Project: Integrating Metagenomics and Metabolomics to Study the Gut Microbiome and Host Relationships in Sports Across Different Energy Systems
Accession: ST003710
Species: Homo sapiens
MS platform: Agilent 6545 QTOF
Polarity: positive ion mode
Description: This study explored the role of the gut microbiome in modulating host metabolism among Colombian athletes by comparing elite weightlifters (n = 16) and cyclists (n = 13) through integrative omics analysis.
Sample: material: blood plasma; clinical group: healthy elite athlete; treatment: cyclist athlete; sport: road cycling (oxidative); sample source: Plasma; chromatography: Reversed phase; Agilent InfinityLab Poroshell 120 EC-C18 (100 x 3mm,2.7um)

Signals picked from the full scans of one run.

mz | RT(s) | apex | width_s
149.023 | 757 | 2.4e5 | 5
129.018 | 757 | 3.3e4 | 5
121.028 | 757 | 3.0e4 | 5
718.532 | 757 | 2.1e4 | 6
383.204 | 757 | 1.8e4 | 5
111.007 | 757 | 1.4e4 | 4
361.223 | 757 | 1.4e4 | 4
139.002 | 757 | 9.8e3 | 4
259.154 | 757 | 9.6e3 | 5
548.371 | 757 | 9.4e3 | 5
301.141 | 757 | 9.3e3 | 5
93.034 | 757 | 8.8e3 | 5
121.039 | 757 | 8.7e3 | 7
590.383 | 757 | 7.9e3 | 4
782.572 | 758 | 5.6e5 | 4
758.571 | 758 | 3.6e5 | 4
760.585 | 758 | 1.5e5 | 4
786.602 | 758 | 1.3e5 | 5
808.586 | 758 | 6.2e4 | 6
810.600 | 758 | 3.3e4 | 5
732.555 | 758 | 3.2e4 | 4
794.606 | 758 | 3.1e4 | 6
768.591 | 758 | 2.7e4 | 6
185.081 | 758 | 2.4e4 | 5
703.576 | 758 | 1.8e4 | 4
756.555 | 758 | 1.7e4 | 6
812.616 | 758 | 1.5e4 | 4
766.575 | 758 | 1.5e4 | 5
834.602 | 758 | 1.0e4 | 5
508.377 | 758 | 1.0e4 | 5
494.361 | 758 | 9.8e3 | 5
729.591 | 758 | 9.0e3 | 5
785.648 | 758 | 8.8e3 | 5
744.591 | 758 | 8.7e3 | 4
742.576 | 758 | 8.7e3 | 6
772.587 | 758 | 8.3e3 | 5
792.591 | 758 | 7.9e3 | 5
787.662 | 758 | 7.7e3 | 7
674.506 | 759 | 2.5e4 | 6
630.480 | 761 | 2.7e4 | 5
586.453 | 763 | 3.0e4 | 5
542.427 | 765 | 2.8e4 | 5
498.401 | 767 | 2.5e4 | 6
339.196 | 768 | 1.4e4 | 5
454.374 | 769 | 2.0e4 | 6
430.390 | 770 | 5.0e4 | 5
393.322 | 770 | 9.6e3 | 6
410.348 | 770 | 8.0e3 | 6
349.296 | 771 | 1.0e4 | 6
854.585 | 772 | 1.1e4 | 7
428.374 | 773 | 4.8e4 | 4
810.558 | 775 | 2.0e4 | 8
524.373 | 776 | 8.5e5 | 5
184.074 | 776 | 9.2e4 | 5
546.354 | 776 | 7.6e4 | 5
360.363 | 776 | 3.0e4 | 6
562.327 | 776 | 1.6e4 | 5
1047.736 | 776 | 1.1e4 | 4
125.000 | 776 | 9.5e3 | 4
766.532 | 777 | 2.8e4 | 8
722.506 | 779 | 3.4e4 | 7
678.480 | 781 | 4.0e4 | 8
634.453 | 784 | 4.0e4 | 8
400.379 | 785 | 2.9e4 | 4
590.427 | 786 | 3.8e4 | 8
482.325 | 788 | 7.3e4 | 4
341.306 | 788 | 1.0e4 | 4
619.492 | 789 | 1.2e4 | 16
804.553 | 790 | 2.3e4 | 25
502.375 | 790 | 1.9e4 | 7
458.349 | 791 | 9.6e3 | 9
546.400 | 792 | 3.3e4 | 14
546.354 | 793 | 2.0e5 | 8
562.328 | 793 | 4.6e4 | 7
506.362 | 793 | 1.8e4 | 6
552.332 | 793 | 1.5e4 | 5
626.297 | 793 | 8.4e3 | 7
524.380 | 794 | 1.5e6 | 6
525.378 | 794 | 1.2e6 | 6
1047.739 | 794 | 7.0e5 | 4
524.493 | 794 | 2.3e5 | 4
1069.719 | 794 | 7.3e4 | 5
184.074 | 794 | 5.8e4 | 6
104.107 | 794 | 5.2e4 | 6
1058.720 | 794 | 1.6e4 | 4
1074.196 | 794 | 9.9e3 | 4
814.013 | 794 | 8.9e3 | 4
1085.692 | 794 | 7.8e3 | 4
623.292 | 794 | 7.8e3 | 7
646.279 | 797 | 7.6e3 | 10
257.191 | 798 | 2.0e4 | 5
185.117 | 811 | 4.4e4 | 5
550.388 | 811 | 3.8e4 | 5
139.112 | 811 | 2.9e4 | 5
309.204 | 811 | 1.4e4 | 5
121.101 | 811 | 1.2e4 | 5
466.331 | 816 | 1.2e4 | 5
111.117 | 817 | 2.9e4 | 5
69.070 | 817 | 1.1e4 | 6
510.393 | 822 | 3.8e4 | 6
508.377 | 822 | 1.4e4 | 5
521.421 | 823 | 1.4e4 | 4
325.180 | 825 | 8.4e3 | 5
336.327 | 826 | 1.3e4 | 6
363.311 | 827 | 7.8e3 | 6
685.355 | 829 | 1.1e4 | 4
485.291 | 834 | 1.2e4 | 5
619.492 | 836 | 1.6e4 | 25
804.553 | 839 | 2.8e4 | 48
75.946 | 839 | 1.1e4 | 128
538.388 | 842 | 1.4e4 | 5
485.292 | 843 | 1.2e6 | 5
133.101 | 843 | 3.2e5 | 5
507.273 | 843 | 3.1e5 | 5
502.318 | 843 | 2.4e5 | 5
523.247 | 843 | 2.1e5 | 5
189.112 | 843 | 1.8e5 | 5
149.096 | 843 | 1.5e5 | 5
337.202 | 843 | 1.4e5 | 5
986.600 | 843 | 1.3e5 | 4
171.102 | 843 | 1.2e5 | 5
991.555 | 843 | 9.2e4 | 4
127.075 | 843 | 4.6e4 | 5
153.091 | 843 | 3.8e4 | 5
104.062 | 843 | 3.5e4 | 5
530.349 | 843 | 3.4e4 | 5
1007.529 | 843 | 3.2e4 | 4
111.081 | 843 | 2.5e4 | 5
351.181 | 843 | 2.3e4 | 5
516.333 | 843 | 2.0e4 | 5
319.191 | 843 | 1.9e4 | 5
85.065 | 843 | 1.7e4 | 5
105.070 | 843 | 1.5e4 | 5
147.081 | 843 | 1.4e4 | 5
118.086 | 843 | 1.2e4 | 48
103.054 | 843 | 1.2e4 | 5
586.375 | 843 | 1.0e4 | 5
125.096 | 843 | 1.0e4 | 5
129.091 | 843 | 9.7e3 | 5
109.065 | 843 | 8.1e3 | 5
486.338 | 844 | 3.6e4 | 5
467.280 | 844 | 1.6e4 | 5
340.395 | 844 | 1.1e4 | 8
223.064 | 846 | 1.0e4 | 4
281.052 | 846 | 8.2e3 | 4
223.064 | 852 | 3.3e4 | 4
297.083 | 852 | 1.9e4 | 4
281.052 | 852 | 1.9e4 | 4
371.102 | 852 | 1.1e4 | 4
225.043 | 852 | 9.1e3 | 4
352.322 | 853 | 1.3e4 | 7
507.366 | 857 | 8.5e3 | 5
427.304 | 858 | 1.3e4 | 5
758.626 | 864 | 3.1e4 | 20
398.233 | 867 | 3.6e4 | 4
149.023 | 867 | 3.5e4 | 6
420.215 | 867 | 8.8e3 | 4
509.383 | 871 | 1.0e4 | 5
256.265 | 871 | 9.7e3 | 5
782.629 | 872 | 3.8e4 | 9
98.961 | 872 | 1.4e4 | 142
336.327 | 877 | 8.0e3 | 10
628.464 | 878 | 8.8e3 | 5
572.452 | 879 | 1.0e4 | 8
311.165 | 880 | 2.4e4 | 4
782.630 | 883 | 4.4e4 | 20
584.437 | 883 | 1.0e4 | 5
675.545 | 884 | 1.3e5 | 33
697.527 | 884 | 2.3e4 | 16
619.483 | 885 | 1.1e4 | 6
540.412 | 887 | 1.1e4 | 5
310.311 | 888 | 7.8e3 | 6
313.274 | 889 | 1.3e4 | 5
379.227 | 891 | 7.7e3 | 5
496.385 | 892 | 9.7e3 | 5
368.426 | 893 | 9.5e4 | 7
282.280 | 893 | 1.5e4 | 5
552.404 | 894 | 1.7e4 | 6
269.227 | 894 | 1.0e4 | 4
305.247 | 897 | 9.0e3 | 3
452.359 | 898 | 9.2e3 | 8
408.333 | 903 | 8.4e3 | 5
313.274 | 905 | 5.6e4 | 4
239.237 | 905 | 2.8e4 | 4
353.267 | 905 | 1.6e4 | 4
691.531 | 905 | 1.5e4 | 4
257.248 | 905 | 1.4e4 | 4
109.101 | 905 | 1.1e4 | 6
331.285 | 905 | 9.6e3 | 4
95.086 | 905 | 9.6e3 | 5
57.070 | 905 | 8.0e3 | 6
376.319 | 906 | 1.3e4 | 4
619.492 | 907 | 1.8e4 | 12
804.553 | 908 | 1.0e5 | 6
832.583 | 908 | 6.7e4 | 7
756.555 | 908 | 3.8e4 | 87
754.538 | 908 | 2.9e4 | 6
337.167 | 908 | 2.4e4 | 4
816.589 | 908 | 1.8e4 | 7
778.537 | 908 | 1.0e4 | 6
281.248 | 908 | 9.3e3 | 9
339.164 | 908 | 7.8e3 | 4
774.566 | 908 | 7.7e3 | 32
782.571 | 909 | 4.7e5 | 88
808.585 | 909 | 2.8e5 | 86
810.602 | 909 | 2.7e5 | 142
732.555 | 909 | 9.7e4 | 79
834.602 | 909 | 6.8e4 | 105
830.567 | 909 | 5.7e4 | 7
856.583 | 909 | 1.6e4 | 6
790.574 | 909 | 1.6e4 | 7
797.623 | 909 | 1.1e4 | 74
820.527 | 909 | 1.0e4 | 16
732.608 | 911 | 1.8e4 | 67
336.327 | 912 | 1.0e4 | 12
757.621 | 915 | 9.0e3 | 110
512.468 | 924 | 8.4e3 | 4
538.484 | 925 | 7.8e3 | 4
731.607 | 927 | 2.2e4 | 110
724.545 | 928 | 1.4e4 | 25
703.577 | 929 | 5.2e5 | 44
701.561 | 930 | 3.6e5 | 26
184.074 | 930 | 5.0e4 | 88
723.543 | 931 | 2.6e4 | 26
371.102 | 931 | 2.0e4 | 4
806.572 | 932 | 5.5e5 | 72
371.102 | 937 | 2.8e4 | 4
355.071 | 937 | 1.4e4 | 4
223.064 | 937 | 1.1e4 | 7
554.177 | 937 | 7.9e3 | 9
758.686 | 943 | 2.1e4 | 11
469.390 | 948 | 4.1e4 | 5
433.369 | 949 | 1.0e4 | 5
503.410 | 952 | 8.5e3 | 7
521.421 | 953 | 3.3e4 | 8
780.554 | 954 | 5.3e5 | 5
828.553 | 954 | 7.9e4 | 6
219.175 | 954 | 1.9e4 | 8
793.594 | 954 | 1.4e4 | 99
561.414 | 954 | 9.1e3 | 8
313.167 | 954 | 8.2e3 | 5
801.554 | 955 | 5.0e4 | 7
796.615 | 955 | 2.4e4 | 96
844.527 | 955 | 9.4e3 | 63
338.343 | 956 | 5.0e5 | 9
406.330 | 956 | 4.9e4 | 9
321.316 | 956 | 1.6e4 | 8
384.348 | 956 | 1.2e4 | 9
339.382 | 956 | 1.1e4 | 9
811.666 | 961 | 2.1e4 | 168
760.651 | 965 | 7.8e4 | 149
469.390 | 965 | 1.4e4 | 6
746.604 | 965 | 1.1e4 | 163
785.590 | 966 | 2.2e5 | 148
792.591 | 966 | 2.2e4 | 164
813.619 | 966 | 1.8e4 | 169
813.683 | 966 | 1.2e4 | 180
577.484 | 966 | 8.8e3 | 7
837.620 | 966 | 8.2e3 | 191
758.576 | 967 | 1.5e6 | 157
780.554 | 967 | 7.4e5 | 5
832.586 | 967 | 7.6e4 | 36
796.527 | 967 | 7.3e4 | 8
828.553 | 967 | 7.3e4 | 6
784.647 | 967 | 5.1e4 | 48
725.558 | 967 | 4.9e4 | 6
804.553 | 967 | 3.2e4 | 6
796.620 | 967 | 2.6e4 | 6
744.556 | 967 | 2.0e4 | 59
797.589 | 967 | 1.2e4 | 48
816.590 | 967 | 1.2e4 | 6
809.650 | 967 | 1.1e4 | 93
822.542 | 967 | 1.1e4 | 23
766.536 | 967 | 1.1e4 | 31
824.555 | 967 | 1.0e4 | 9
419.316 | 967 | 8.7e3 | 35
727.575 | 967 | 8.2e3 | 62
339.183 | 967 | 8.1e3 | 5
759.577 | 968 | 1.2e6 | 110
696.652 | 969 | 1.0e4 | 24
772.618 | 969 | 9.9e3 | 93
772.588 | 975 | 2.3e4 | 159
310.311 | 975 | 1.7e4 | 5
518.370 | 976 | 1.7e4 | 4
812.670 | 976 | 1.2e4 | 173
381.301 | 976 | 8.4e3 | 4
601.441 | 978 | 1.2e4 | 6
579.427 | 980 | 1.7e4 | 7
575.468 | 980 | 8.5e3 | 5
557.414 | 984 | 1.6e4 | 5
796.620 | 985 | 2.0e4 | 8
731.543 | 986 | 1.5e4 | 44
535.401 | 986 | 1.3e4 | 5
494.568 | 988 | 1.4e4 | 6
513.388 | 989 | 8.5e3 | 5
647.514 | 990 | 1.6e4 | 13
336.327 | 990 | 1.1e4 | 5
820.620 | 990 | 9.7e3 | 176
772.620 | 991 | 9.4e3 | 40
762.593 | 992 | 6.9e4 | 124
640.589 | 992 | 3.8e4 | 5
341.306 | 992 | 7.8e3 | 4
730.540 | 993 | 3.0e4 | 45
340.358 | 993 | 1.2e4 | 7
666.605 | 995 | 1.5e4 | 6
610.579 | 996 | 1.2e4 | 6
484.342 | 996 | 9.0e3 | 5
416.353 | 997 | 1.5e4 | 5
628.195 | 998 | 1.5e4 | 4
531.409 | 999 | 1.8e4 | 12
730.594 | 1000 | 2.1e4 | 41
366.374 | 1000 | 1.9e4 | 6
832.634 | 1000 | 1.4e4 | 4
746.571 | 1001 | 1.4e4 | 106
223.064 | 1002 | 8.4e3 | 5
628.196 | 1003 | 2.3e4 | 4
789.617 | 1003 | 2.1e4 | 151
371.102 | 1003 | 1.4e4 | 5
729.592 | 1007 | 3.9e4 | 51
568.429 | 1009 | 5.3e4 | 5
700.558 | 1009 | 1.4e4 | 5
758.686 | 1011 | 1.9e4 | 16
656.532 | 1011 | 1.5e4 | 5
681.485 | 1012 | 1.6e4 | 27
858.497 | 1013 | 8.1e3 | 89
663.456 | 1014 | 2.3e5 | 28
764.540 | 1014 | 2.3e4 | 27
612.507 | 1014 | 1.6e4 | 6
814.626 | 1014 | 1.0e4 | 112
680.482 | 1015 | 2.9e4 | 27
708.513 | 1015 | 1.1e4 | 21
568.479 | 1016 | 1.7e4 | 5
221.085 | 1017 | 1.3e4 | 48
664.459 | 1018 | 1.0e5 | 27
760.282 | 1018 | 5.3e4 | 43
524.453 | 1018 | 1.9e4 | 5
366.374 | 1018 | 1.3e4 | 7
429.089 | 1019 | 1.9e4 | 61
480.427 | 1019 | 1.5e4 | 5
685.437 | 1019 | 1.1e4 | 28
726.573 | 1019 | 8.3e3 | 5
758.287 | 1020 | 7.0e4 | 68
419.374 | 1020 | 1.1e4 | 5
593.478 | 1020 | 9.6e3 | 8
615.461 | 1020 | 8.4e3 | 6
547.436 | 1020 | 7.7e3 | 4
503.108 | 1021 | 3.2e4 | 60
682.548 | 1021 | 1.0e4 | 5
375.348 | 1021 | 8.3e3 | 5
758.224 | 1022 | 8.4e5 | 52
759.285 | 1022 | 6.0e4 | 46
673.529 | 1022 | 2.0e4 | 23
505.107 | 1022 | 1.2e4 | 53
522.599 | 1023 | 1.8e4 | 7
725.165 | 1023 | 1.0e4 | 50
430.090 | 1023 | 9.8e3 | 58
862.628 | 1023 | 7.8e3 | 7
520.437 | 1024 | 5.6e4 | 16
566.413 | 1024 | 4.5e4 | 4
638.521 | 1024 | 1.2e4 | 6
565.405 | 1024 | 8.7e3 | 5
610.185 | 1025 | 4.8e4 | 20
595.495 | 1025 | 2.5e4 | 7
577.484 | 1025 | 2.3e4 | 9
355.070 | 1025 | 2.0e4 | 51
279.232 | 1025 | 8.2e3 | 16
594.496 | 1026 | 1.5e4 | 6
584.264 | 1027 | 4.6e5 | 6
585.270 | 1027 | 3.6e5 | 5
299.140 | 1027 | 2.9e5 | 5
581.240 | 1027 | 4.5e4 | 5
283.108 | 1027 | 4.1e4 | 4
286.131 | 1027 | 2.5e4 | 6
583.254 | 1027 | 2.3e4 | 5
1042.687 | 1027 | 2.0e4 | 4
607.253 | 1027 | 2.0e4 | 5
603.222 | 1027 | 1.2e4 | 5
295.105 | 1027 | 8.4e3 | 17
1070.718 | 1027 | 7.7e3 | 4
550.469 | 1028 | 1.3e4 | 5
332.332 | 1028 | 1.2e4 | 186
506.442 | 1029 | 1.2e4 | 5
668.621 | 1030 | 6.3e4 | 7
553.484 | 1030 | 9.6e3 | 6
780.555 | 1031 | 3.6e5 | 7
768.592 | 1031 | 1.1e5 | 84
784.648 | 1031 | 4.2e4 | 4
790.574 | 1031 | 2.1e4 | 7
828.553 | 1031 | 1.8e4 | 7
575.467 | 1031 | 1.4e4 | 6
778.538 | 1031 | 1.3e4 | 7
802.538 | 1031 | 1.2e4 | 6
830.567 | 1031 | 1.0e4 | 7
756.556 | 1032 | 6.1e4 | 70
772.619 | 1032 | 9.0e3 | 15
565.404 | 1032 | 8.7e3 | 7
882.491 | 1033 | 1.3e4 | 42
519.403 | 1033 | 8.0e3 | 9
694.635 | 1034 | 1.1e4 | 11
880.479 | 1035 | 2.5e4 | 36
